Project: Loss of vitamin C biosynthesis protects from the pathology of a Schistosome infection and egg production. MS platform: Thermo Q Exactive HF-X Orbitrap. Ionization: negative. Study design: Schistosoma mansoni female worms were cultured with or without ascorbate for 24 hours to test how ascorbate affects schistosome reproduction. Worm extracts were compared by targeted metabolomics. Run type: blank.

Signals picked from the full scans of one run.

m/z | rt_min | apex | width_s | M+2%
224.013 | 2.98 | 1.1e5 | 11 | -
182.915 | 2.98 | 7.6e4 | 7 | -
377.143 | 2.98 | 6.1e4 | 11 | -
155.037 | 3.00 | 1.4e5 | 13 | -
151.903 | 3.02 | 9.3e4 | 6 | -
297.047 | 3.02 | 6.1e4 | 17 | -
152.986 | 3.04 | 6.4e5 | 18 | -
79.957 | 3.04 | 4.3e5 | 8 | -
224.020 | 3.04 | 1.6e5 | 9 | -
135.042 | 3.04 | 1.2e5 | 13 | -
346.133 | 3.04 | 1.2e5 | 28 | -
336.910 | 3.04 | 1.2e5 | 34 | -
105.019 | 3.04 | 1.0e5 | 41 | -
135.916 | 3.04 | 1.0e5 | 20 | -
139.978 | 3.04 | 9.8e4 | 11 | -
279.064 | 3.04 | 9.1e4 | 20 | -
89.026 | 3.04 | 8.7e4 | 18 | -
162.893 | 3.04 | 7.5e4 | 33 | -
194.989 | 3.04 | 7.1e4 | 24 | -
300.026 | 3.04 | 5.5e4 | 25 | -
176.984 | 3.06 | 1.4e6 | 45 | -
173.957 | 3.06 | 4.7e5 | 28 | -
254.961 | 3.06 | 3.4e5 | 44 | -
135.017 | 3.06 | 2.4e5 | 8 | -
101.062 | 3.06 | 2.0e5 | 11 | -
292.892 | 3.06 | 2.0e5 | 13 | -
352.105 | 3.06 | 1.8e5 | 25 | -
130.957 | 3.06 | 1.6e5 | 32 | -
157.006 | 3.06 | 1.6e5 | 36 | -
258.987 | 3.06 | 1.5e5 | 7 | -
140.986 | 3.06 | 1.4e5 | 8 | -
152.939 | 3.06 | 1.2e5 | 25 | -
119.947 | 3.06 | 1.0e5 | 57 | -
138.944 | 3.06 | 9.7e4 | 33 | -
139.040 | 3.06 | 9.5e4 | 11 | -
180.952 | 3.06 | 9.4e4 | 22 | -
156.944 | 3.06 | 8.6e4 | 28 | -
141.092 | 3.06 | 7.7e4 | 16 | -
136.863 | 3.06 | 7.5e4 | 6 | -
189.113 | 3.06 | 7.3e4 | 10 | -
